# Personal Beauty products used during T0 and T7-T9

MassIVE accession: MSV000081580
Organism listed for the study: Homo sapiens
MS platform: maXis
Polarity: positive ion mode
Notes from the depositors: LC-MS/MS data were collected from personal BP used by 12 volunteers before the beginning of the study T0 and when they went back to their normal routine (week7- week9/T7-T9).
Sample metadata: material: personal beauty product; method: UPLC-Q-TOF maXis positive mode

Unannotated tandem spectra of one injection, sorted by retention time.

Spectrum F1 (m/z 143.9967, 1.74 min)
84.9581 <5000> / 88.0246 <3684> / 98.9988 <5352> / 100.0301 <3508> / 102.0202 <1578> / 102.0363 <10000> / 116.9619 <4912> / 125.0944 <3420> / 125.9853 <2808> / 143.9984 <4036>

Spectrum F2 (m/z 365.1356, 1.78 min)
136.9445 <540> / 179.0879 <3333> / 194.9671 <3604> / 206.9829 <4775> / 218.0408 <3242> / 254.2264 <4866> / 269.9561 <4685> / 308.1968 <3242> / 315.8943 <4324> / 321.2760 <4414> / 329.9581 <4685> / 341.1777 <6938> / 343.1561 <4775> / 363.3758 <3242> / 365.1359 <10000>

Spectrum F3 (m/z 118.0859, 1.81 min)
78.7250 <1823> / 118.0860 <10000>

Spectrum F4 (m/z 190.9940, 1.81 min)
84.9629 <5044> / 115.0754 <4873> / 121.0650 <4119> / 125.9875 <10000> / 136.8863 <3445> / 139.9832 <3110> / 143.8338 <504> / 149.9672 <4370> / 151.9513 <3362> / 154.9656 <3865> / 157.0663 <3445> / 162.0078 <3110> / 166.9821 <4033> / 167.9741 <6133> / 168.9815 <4033> / 175.1050 <6133>

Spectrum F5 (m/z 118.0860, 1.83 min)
107.5199 <6665> / 118.0883 <10000>

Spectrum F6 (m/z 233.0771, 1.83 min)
145.0140 <3052> / 146.0957 <3135> / 187.0016 <5171> / 195.9093 <2373> / 208.9668 <2712> / 217.1406 <4407> / 233.0787 <10000>

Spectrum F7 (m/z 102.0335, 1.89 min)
88.0190 <5703> / 90.5238 <4219> / 99.5310 <10000>

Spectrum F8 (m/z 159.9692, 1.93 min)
85.0271 <4949> / 125.9884 <5859> / 130.9695 <3838> / 132.9471 <4849> / 134.9673 <2627> / 141.9573 <8687> / 142.8437 <3232> / 143.1456 <2727> / 148.0558 <5254> / 159.9709 <10000>

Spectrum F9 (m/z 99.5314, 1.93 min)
97.0366 <10000>

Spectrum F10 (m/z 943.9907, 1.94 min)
240.9306 <1200> / 295.2007 <1360> / 321.1064 <1801> / 341.1413 <1760> / 362.9215 <1320> / 451.2201 <1440> / 470.1083 <2600> / 516.9756 <560> / 552.8847 <560> / 621.8188 <1760> / 630.6790 <1160> / 654.0568 <2839> / 658.6864 <1960> / 780.9283 <1639> / 782.9574 <880> / 818.8719 <1639> / 829.0349 <1240> / 860.8857 <1240> / 873.3428 <560> / 922.0187 <720> / 930.5800 <1200> / 943.9886 <10000>

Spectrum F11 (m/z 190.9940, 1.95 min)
81.9447 <5967> / 84.9630 <2017> / 116.9684 <3865> / 125.9890 <6050> / 130.9695 <7393> / 139.9903 <4958> / 140.9847 <4453> / 143.9912 <3193> / 149.9656 <4370> / 151.0412 <6221> / 154.9731 <5210> / 162.0028 <1932> / 166.0305 <4033> / 166.9822 <3362> / 167.9734 <3782> / 168.9739 <10000> / 169.9806 <3530> / 190.9960 <5127>

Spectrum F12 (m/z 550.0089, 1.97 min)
115.9622 <4956> / 123.1388 <7393> / 133.9715 <3044> / 151.9784 <3826> / 179.0083 <3740> / 232.9230 <5220> / 241.0727 <3826> / 248.0958 <6001> / 274.0383 <5825> / 348.0162 <2610> / 351.9883 <4521> / 366.8024 <3479> / 393.9659 <2000> / 398.9374 <1565> / 409.0585 <3391> / 413.8976 <2695> / 454.0794 <1913> / 481.2643 <5044> / 508.8851 <2869> / 526.0007 <4434> / 526.9937 <10000> / 527.5020 <6089> / 527.7347 <1218> / 528.0133 <4956> / 539.4952 <5737> / 541.0479 <4175> / 547.1317 <4348>

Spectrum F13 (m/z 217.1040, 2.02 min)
98.0005 <3875> / 99.0780 <5493> / 129.9817 <4775> / 148.0195 <3875> / 153.0980 <6128> / 175.0960 <4685> / 183.1116 <7388> / 193.9637 <5225> / 194.0523 <991> / 199.1027 <4414> / 199.1308 <4414> / 205.1281 <4414> / 212.9892 <4143> / 217.1015 <10000>

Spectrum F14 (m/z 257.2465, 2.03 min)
89.0572 <4031> / 95.0862 <5073> / 97.0640 <3359> / 103.0610 <4253> / 105.0728 <3730> / 108.9761 <2686> / 146.1102 <3059> / 171.0241 <3508> / 178.2112 <448> / 211.1307 <2837> / 230.9762 <5000> / 233.9313 <3582> / 234.1534 <1567> / 257.2468 <10000>

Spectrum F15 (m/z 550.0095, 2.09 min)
115.9590 <3767> / 116.9577 <3357> / 133.9669 <4109> / 178.1131 <3289> / 201.0600 <3425> / 236.9636 <2944> / 325.1769 <2261> / 337.1109 <2466> / 338.9457 <2397> / 340.0482 <3013> / 371.0295 <3767> / 372.8622 <2397> / 394.0766 <3013> / 430.9844 <2192> / 432.9305 <2876> / 451.1300 <3220> / 490.9774 <2603> / 493.2662 <3494> / 495.1533 <3494> / 510.2047 <2534> / 524.2562 <2944> / 526.0010 <2329> / 526.2381 <3425> / 526.9970 <7944> / 527.0319 <4041> / 527.9999 <2466> / 531.5065 <10000> / 539.4909 <3152>

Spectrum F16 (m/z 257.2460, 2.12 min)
85.0986 <3926> / 89.0628 <3186> / 97.0993 <3704> / 109.1007 <1111> / 111.0781 <4075> / 153.1251 <3408> / 156.1372 <10000> / 186.9950 <3333> / 239.1474 <2888> / 239.2365 <4148> / 257.2449 <5850>

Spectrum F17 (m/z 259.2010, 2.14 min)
79.0765 <657> / 99.0800 <773> / 137.0959 <303> / 156.0566 <595> / 156.1387 <10000> / 156.1683 <720> / 157.1421 <2087> / 157.9672 <219> / 158.1046 <386> / 165.0509 <647> / 178.1502 <605> / 194.9923 <626> / 196.9152 <365> / 215.0863 <345> / 218.1027 <439> / 237.9346 <564> / 241.9934 <553> / 249.2809 <230> / 257.2500 <657> / 259.2033 <2661>

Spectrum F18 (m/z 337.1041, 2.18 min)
147.1115 <1262> / 161.0024 <1163> / 179.8817 <1893> / 217.1232 <1395> / 229.0075 <2393> / 243.0769 <964> / 281.1860 <1462> / 308.9025 <2094> / 313.2045 <1462> / 315.8840 <1329> / 320.8962 <764> / 330.0668 <897> / 335.1643 <1462> / 335.2480 <465> / 337.1045 <10000>

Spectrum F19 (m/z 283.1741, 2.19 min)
85.1023 <3122> / 89.0582 <3809> / 100.9528 <3069> / 107.0752 <2434> / 131.9747 <2487> / 133.0503 <2592> / 133.0854 <10000> / 133.1260 <423> / 136.0527 <4816> / 147.0802 <2222> / 151.0998 <2169> / 155.1761 <2487> / 164.9232 <1429> / 169.1910 <2381> / 177.1106 <5237> / 178.1156 <1904> / 195.1179 <3650> / 195.1532 <3175> / 217.9646 <1747> / 221.1430 <1957> / 223.1786 <2222> / 227.1310 <2381> / 237.2236 <2434> / 244.9743 <1376> / 263.8634 <2275> / 265.1405 <1641> / 265.2992 <952> / 267.2260 <2010>

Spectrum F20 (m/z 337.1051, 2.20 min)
111.0801 <3816> / 131.0287 <4670> / 230.1611 <3684> / 232.0833 <987> / 271.1301 <3354> / 273.1142 <2764> / 331.8460 <3093> / 337.1060 <10000>

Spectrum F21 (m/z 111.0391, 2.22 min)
87.0114 <2737> / 87.5087 <2539> / 90.5038 <1865> / 96.0092 <1587> / 98.5126 <10000> / 99.5098 <2698> / 99.5316 <2620> / 109.0404 <2460>

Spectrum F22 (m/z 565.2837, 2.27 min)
133.0881 <905> / 173.0292 <823> / 177.1088 <1235> / 183.1116 <988> / 225.0178 <864> / 267.0278 <1008> / 268.8729 <823> / 323.0042 <782> / 339.0222 <1049> / 356.0052 <947> / 365.7104 <617> / 391.8575 <823> / 394.2538 <1070> / 407.8891 <782> / 413.4688 <988> / 441.2799 <638> / 448.1426 <659> / 451.4861 <1338> / 489.1418 <1152> / 498.4806 <844> / 503.0002 <1029> / 504.3521 <761> / 507.5135 <1049> / 519.2199 <741> / 549.3424 <926> / 558.5081 <823> / 562.3201 <761> / 565.2820 <10000>

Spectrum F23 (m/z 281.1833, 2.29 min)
85.1059 <6172> / 109.0611 <3906> / 126.0545 <4609> / 147.1138 <3516> / 156.1384 <3125> / 157.9146 <1016> / 220.9271 <4141> / 228.0217 <3125> / 247.1290 <3594> / 260.1788 <5703> / 265.2634 <6797> / 266.8393 <2266> / 281.1844 <10000>

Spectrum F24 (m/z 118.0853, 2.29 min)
98.9573 <870> / 118.0879 <10000>

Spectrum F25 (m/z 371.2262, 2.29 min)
89.0614 <3123> / 101.0606 <2097> / 133.0846 <10000> / 177.1114 <1708> / 188.9928 <3318> / 246.0270 <1659> / 268.9445 <2341> / 283.1929 <1805> / 288.1185 <3171> / 302.9356 <2341> / 308.2422 <2976> / 311.1845 <1561> / 326.2492 <1366> / 327.3489 <1854> / 337.9066 <2878> / 339.9525 <2390> / 354.9781 <2976> / 355.2628 <1902> / 356.1214 <1219> / 357.2289 <2000> / 369.0290 <2390>

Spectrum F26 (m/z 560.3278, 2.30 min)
89.0615 <4387> / 99.0463 <2581> / 111.0465 <4258> / 129.0586 <2451> / 131.0696 <4517> / 133.0824 <3484> / 151.9807 <3354> / 203.1171 <2903> / 211.0150 <1936> / 263.9957 <2710> / 281.1891 <2064> / 289.0337 <2903> / 385.2115 <2129> / 413.9701 <2323> / 436.4986 <2258> / 454.9224 <2388> / 496.4408 <3743> / 501.2805 <2644> / 510.1456 <2129> / 510.5004 <3547> / 518.9977 <3032> / 531.4903 <1807> / 542.0559 <2773> / 543.3041 <10000> / 543.6122 <1742> / 544.3048 <2517> / 545.1475 <2388> / 560.3268 <3613>

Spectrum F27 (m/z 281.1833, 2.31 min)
123.0791 <2167> / 126.0508 <2291> / 129.0540 <1625> / 156.1394 <3000> / 178.1261 <2000> / 181.9458 <2167> / 183.0362 <2291> / 185.0237 <2333> / 191.9835 <417> / 219.1401 <2167> / 223.1796 <3916> / 256.9119 <583> / 281.1833 <10000>

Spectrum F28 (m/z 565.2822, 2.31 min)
96.0520 <2561> / 133.0892 <1570> / 166.8973 <2520> / 236.9510 <1736> / 251.0792 <1736> / 260.9296 <1157> / 291.1329 <2438> / 296.9792 <2314> / 331.2124 <2396> / 337.1067 <1488> / 339.1758 <1653> / 362.8152 <1157> / 394.9921 <1653> / 447.8478 <2067> / 448.0708 <1322> / 463.9772 <1777> / 484.8422 <1322> / 488.5042 <1405> / 495.1481 <1777> / 503.2987 <1528> / 507.0134 <2148> / 509.9839 <2190> / 530.6198 <2148> / 546.2991 <1653> / 547.3450 <2273> / 556.2972 <1611> / 563.3149 <1198> / 565.2808 <10000>

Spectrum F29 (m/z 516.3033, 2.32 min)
87.0406 <1852> / 89.0627 <1646> / 99.0423 <2140> / 133.0903 <1893> / 141.0530 <1852> / 155.0687 <1522> / 156.0788 <2428> / 177.1087 <1770> / 221.1369 <3086> / 239.1502 <2263> / 275.1547 <2386> / 313.0353 <2305> / 328.8360 <1975> / 343.1524 <1564> / 387.9749 <3210> / 393.2161 <1852> / 411.2281 <1317> / 416.9523 <1276> / 443.2404 <2469> / 449.2119 <1646> / 455.2489 <2263> / 477.1426 <2386> / 499.2719 <10000> / 499.3320 <1810> / 500.2782 <1399> / 503.3478 <2140> / 507.4908 <1729> / 516.3019 <2593>

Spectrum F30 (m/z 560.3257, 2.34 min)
111.0422 <5498> / 133.0869 <4580> / 133.9645 <1221> / 139.0814 <458> / 161.9167 <458> / 173.0788 <3970> / 262.0774 <2367> / 274.2092 <4121> / 288.1455 <4504> / 294.8454 <3740> / 314.3311 <2520> / 321.9225 <2595> / 398.9729 <2749> / 437.2382 <2825> / 451.4860 <2900> / 499.0354 <2061> / 508.0016 <5112> / 518.9994 <4656> / 532.9993 <4580> / 538.8532 <2061> / 540.5065 <4351> / 543.0839 <1450> / 543.2982 <10000> / 544.3075 <2900> / 547.3173 <1680> / 547.7825 <916> / 560.3192 <8018>

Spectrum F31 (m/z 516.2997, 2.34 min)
87.0481 <2222> / 99.0403 <2546> / 131.0036 <1019> / 133.0847 <5508> / 173.0762 <1065> / 177.1088 <1713> / 208.9122 <2639> / 226.9722 <2593> / 245.0333 <1343> / 272.9893 <2454> / 324.8539 <648> / 384.9112 <695> / 387.0828 <1620> / 397.7984 <1482> / 398.9570 <3286> / 445.9400 <2361> / 470.1942 <1111> / 472.9788 <1898> / 481.0764 <2917> / 499.2731 <10000> / 499.3107 <3379> / 499.7639 <1250> / 500.2661 <1852> / 500.3241 <1805> / 500.4041 <648> / 506.8597 <741> / 516.2967 <2964>

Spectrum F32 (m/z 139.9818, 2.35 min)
82.0257 <2421> / 92.8814 <1210> / 92.9255 <1847> / 98.9520 <4841> / 116.9650 <4141> / 121.9719 <3440> / 121.9942 <3884> / 131.9838 <3184> / 139.9832 <10000>

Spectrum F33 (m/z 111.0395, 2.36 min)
79.0164 <9858> / 99.0186 <10000> / 100.0321 <9858>

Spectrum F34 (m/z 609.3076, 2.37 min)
133.0802 <1021> / 154.9558 <890> / 309.2310 <916> / 317.0299 <1283> / 331.2054 <1624> / 337.2165 <1125> / 389.8925 <1544> / 393.6936 <1832> / 396.9189 <707> / 415.2495 <942> / 416.2710 <1649> / 417.2004 <890> / 442.4753 <1361> / 460.9039 <1178> / 509.9350 <1519> / 512.2000 <733> / 515.1557 <1414> / 525.1028 <812> / 532.0225 <1361> / 560.3422 <1439> / 565.9656 <1414> / 588.3445 <1152> / 590.3328 <1178> / 591.3379 <837> / 592.2133 <786> / 603.7881 <837> / 607.3740 <942> / 609.3081 <10000>

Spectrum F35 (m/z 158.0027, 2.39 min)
106.9915 <10000> / 107.0074 <2190> / 115.9772 <2856> / 116.9792 <1857> / 125.0021 <4048> / 152.9235 <2190> / 157.9998 <4189>

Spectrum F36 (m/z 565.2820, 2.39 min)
117.0932 <907> / 177.1137 <1382> / 225.0269 <994> / 246.9137 <972> / 249.0017 <1426> / 256.8709 <929> / 265.1634 <1188> / 268.9808 <907> / 289.0983 <907> / 297.0688 <1123> / 328.9375 <1361> / 382.8201 <691> / 387.0637 <950> / 451.4950 <842> / 460.2685 <886> / 472.0028 <1144> / 477.3953 <713> / 493.6593 <756> / 503.3129 <886> / 509.9846 <756> / 521.2972 <670> / 527.0547 <972> / 527.1277 <778> / 534.6857 <886> / 546.3138 <778> / 547.3384 <950> / 549.3430 <1144> / 565.2834 <10000>

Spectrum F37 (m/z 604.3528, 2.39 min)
89.0573 <2600> / 99.0444 <3965> / 127.0360 <1718> / 131.0766 <1895> / 175.0935 <2423> / 177.1117 <2335> / 190.0413 <1718> / 239.1506 <2070> / 265.1634 <2026> / 288.1594 <2070> / 305.1581 <2070> / 342.9357 <1542> / 349.1782 <2379> / 350.1298 <2114> / 394.2147 <2202> / 411.2248 <2114> / 422.8066 <1938> / 439.2448 <1807> / 521.5378 <1630> / 540.0313 <2335> / 563.5046 <2070> / 579.3336 <1630> / 583.8161 <1807> / 583.8737 <2158> / 587.3254 <8545> / 588.3256 <3569> / 592.1459 <2070> / 604.3514 <10000>

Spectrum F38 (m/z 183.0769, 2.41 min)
97.9715 <6489> / 100.9408 <2339> / 140.0068 <3391> / 141.9643 <2573> / 143.9937 <1637> / 146.9741 <1696> / 147.0802 <1696> / 152.8570 <4385> / 158.9782 <4036> / 159.9676 <10000> / 165.0943 <2397> / 177.9724 <2573>

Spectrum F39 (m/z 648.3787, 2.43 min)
96.0521 <1860> / 99.0443 <2983> / 133.0838 <3760> / 138.0261 <1705> / 142.0228 <1550> / 243.1202 <1473> / 273.1108 <2286> / 291.9409 <2054> / 324.9507 <1473> / 328.0147 <1356> / 337.1032 <3567> / 338.1040 <1976> / 347.2821 <1938> / 348.8398 <1705> / 371.9717 <1318> / 374.0757 <2015> / 400.1014 <2286> / 432.9341 <1356> / 472.0238 <2480> / 500.7422 <1666> / 547.3313 <1744> / 582.5576 <2325> / 587.3464 <1473> / 607.4863 <1473> / 625.5918 <2751> / 631.3544 <3838> / 632.3725 <1550> / 648.3784 <10000>

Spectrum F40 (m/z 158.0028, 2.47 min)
106.9925 <6416> / 121.0279 <3699> / 125.0043 <5781> / 134.9858 <3352> / 152.9922 <2773> / 158.0037 <10000>

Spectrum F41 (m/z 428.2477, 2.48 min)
107.0711 <1129> / 111.0424 <1040> / 125.0632 <1858> / 133.0778 <1372> / 149.0808 <1327> / 155.0668 <2500> / 169.0979 <1106> / 177.1089 <1283> / 195.1296 <1549> / 196.1237 <1106> / 199.0999 <1327> / 203.1314 <1129> / 217.1026 <1571> / 217.1466 <2124> / 218.1173 <1394> / 219.1343 <1372> / 313.2079 <1172> / 343.0238 <1084> / 370.2255 <1283> / 372.1482 <1283> / 388.1476 <1637> / 399.2391 <1084> / 402.0205 <1438> / 411.2225 <10000> / 411.2625 <1527> / 411.2707 <1106> / 412.2324 <2986> / 415.2477 <1217>

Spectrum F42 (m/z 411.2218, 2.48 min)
83.0462 <1278> / 87.0407 <3777> / 89.0605 <3501> / 99.0463 <1777> / 111.0466 <1166> / 131.0742 <1194> / 133.0876 <1666> / 155.0734 <1417> / 175.1041 <1805> / 177.1142 <1555> / 206.1145 <1917> / 217.1076 <1722> / 263.0987 <1583> / 271.0451 <2222> / 281.1693 <1250> / 332.1213 <1583> / 341.2294 <1417> / 349.1859 <1583> / 350.9297 <1139> / 367.1989 <2666> / 368.1933 <1139> / 375.1763 <1639> / 382.0306 <1250> / 388.2807 <1833> / 389.2528 <3362> / 391.9638 <1306> / 395.1921 <1111> / 411.2250 <10000>

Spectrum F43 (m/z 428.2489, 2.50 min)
113.0584 <905> / 133.0856 <1339> / 137.0632 <713> / 155.0732 <1339> / 173.0789 <557> / 192.9351 <661> / 195.1199 <835> / 229.0496 <817> / 231.0577 <922> / 261.1354 <539> / 265.1049 <1096> / 293.0731 <522> / 293.9484 <905> / 305.1578 <1235> / 316.9696 <626> / 334.9095 <504> / 361.9488 <487> / 367.1793 <522> / 371.2283 <956> / 387.1299 <922> / 393.2164 <626> / 403.4528 <504> / 411.2203 <10000> / 412.2246 <557> / 413.2223 <539> / 414.7877 <731> / 415.2494 <522> / 428.2436 <1879>

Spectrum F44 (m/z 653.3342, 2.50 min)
137.1470 <1064> / 188.9000 <1257> / 316.9554 <1083> / 335.1861 <890> / 337.1179 <638> / 345.9793 <1102> / 359.0349 <851> / 365.1328 <1025> / 413.0001 <484> / 431.9545 <1354> / 437.0514 <812> / 459.1045 <1219> / 459.2919 <774> / 462.1081 <716> / 476.3095 <1625> / 484.4880 <1044> / 519.1158 <638> / 542.5098 <948> / 559.2084 <638> / 563.9383 <600> / 577.1149 <464> / 613.0015 <948> / 632.3326 <464> / 648.0104 <696> / 650.3860 <696> / 651.1671 <542> / 651.3294 <677> / 653.3375 <10000>

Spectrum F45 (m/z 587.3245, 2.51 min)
75.0438 <4397> / 95.0494 <5674> / 133.0847 <4822> / 155.0721 <10000> / 180.8910 <3333> / 243.1296 <3689> / 287.1409 <3191> / 288.9595 <3049> / 298.9629 <3403> / 305.1613 <3403> / 313.2044 <3191> / 391.1534 <3760> / 392.7356 <3545> / 404.9995 <4255> / 411.2083 <2979> / 467.8738 <3474> / 471.2900 <4539> / 473.0482 <3049> / 481.2597 <2979> / 501.0939 <3618> / 521.2695 <3474> / 533.1877 <2908> / 543.3297 <3120> / 549.4869 <4539> / 555.5148 <2766> / 568.1809 <3760> / 585.2815 <3901> / 587.3162 <6665>

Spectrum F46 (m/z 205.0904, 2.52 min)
105.0300 <782> / 119.0871 <686> / 135.9460 <554> / 161.0614 <914> / 163.0267 <518> / 169.1677 <794> / 174.0716 <686> / 181.9540 <529> / 183.0777 <2659> / 183.2354 <229> / 184.0759 <554> / 186.9973 <602> / 189.0421 <1143> / 205.0907 <10000>

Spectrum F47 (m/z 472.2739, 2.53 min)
103.0388 <2646> / 133.0815 <4167> / 143.0671 <2598> / 175.1017 <2695> / 177.1194 <2059> / 199.1308 <2646> / 213.1111 <2793> / 221.1400 <2549> / 225.0476 <3381> / 230.9731 <1960> / 261.1321 <5098> / 292.1617 <2206> / 295.1938 <2500> / 297.1268 <1960> / 313.2079 <3137> / 341.2477 <2206> / 369.2774 <2009> / 377.2585 <2157> / 383.2439 <2646> / 390.2497 <2354> / 419.2411 <2206> / 425.1446 <3381> / 430.0890 <2059> / 437.2426 <2059> / 455.2520 <10000> / 456.2628 <2991> / 456.3295 <2009> / 459.2770 <1863>

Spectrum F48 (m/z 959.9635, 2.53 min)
125.0299 <3813> / 344.9964 <5000> / 453.9521 <5000> / 462.9974 <4832> / 496.7998 <3474> / 496.8796 <3306> / 509.8944 <2373> / 513.0056 <4238> / 540.9598 <3813> / 545.9510 <2034> / 559.8057 <4915> / 566.9353 <3135> / 583.8924 <3982> / 611.8306 <3135> / 612.8636 <3135> / 622.9396 <4661> / 669.9382 <2119> / 672.1887 <2288> / 677.2027 <2712> / 681.9653 <2627> / 689.1276 <3220> / 789.9819 <3560> / 804.6383 <2627> / 854.8359 <3220> / 892.0775 <4407> / 922.0186 <4832> / 957.9752 <4492> / 959.9620 <10000>

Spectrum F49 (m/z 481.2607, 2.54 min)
179.0693 <476> / 179.1305 <211> / 191.0674 <458> / 200.2038 <586> / 208.0941 <458> / 214.0349 <348> / 223.0330 <357> / 235.0850 <595> / 303.1087 <558> / 324.2523 <568> / 337.1068 <311> / 378.8509 <357> / 402.2635 <348> / 421.2174 <366> / 421.2460 <385> / 434.3250 <613> / 437.9161 <357> / 440.9416 <330> / 457.1130 <439> / 462.2703 <247> / 469.2205 <458> / 477.8117 <385> / 478.2377 <888> / 478.2881 <439> / 478.4116 <238> / 479.2348 <1758> / 479.7387 <348> / 481.2619 <10000>

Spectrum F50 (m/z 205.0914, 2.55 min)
140.9964 <3794> / 146.0044 <6035> / 161.0654 <1379> / 169.0798 <3621> / 181.9512 <3188> / 183.0797 <10000> / 184.0785 <5000> / 187.9830 <3794> / 205.0950 <5605>

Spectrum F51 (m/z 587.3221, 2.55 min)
90.0618 <3779> / 125.0565 <3542> / 133.0837 <3542> / 156.0713 <4094> / 177.1088 <3779> / 203.0633 <4172> / 205.1280 <3623> / 220.1301 <4568> / 233.0624 <3857> / 233.1140 <3386> / 261.1256 <4094> / 289.1554 <2993> / 301.1322 <4487> / 306.3012 <3857> / 325.8903 <4646> / 335.2296 <3701> / 393.2083 <4487> / 397.2554 <3308> / 414.0915 <4646> / 436.0253 <4016> / 480.2047 <6064> / 496.0467 <4487> / 499.2708 <3149> / 514.5870 <4094> / 521.2602 <5435> / 546.2017 <4568> / 584.2813 <3464> / 587.3280 <10000>
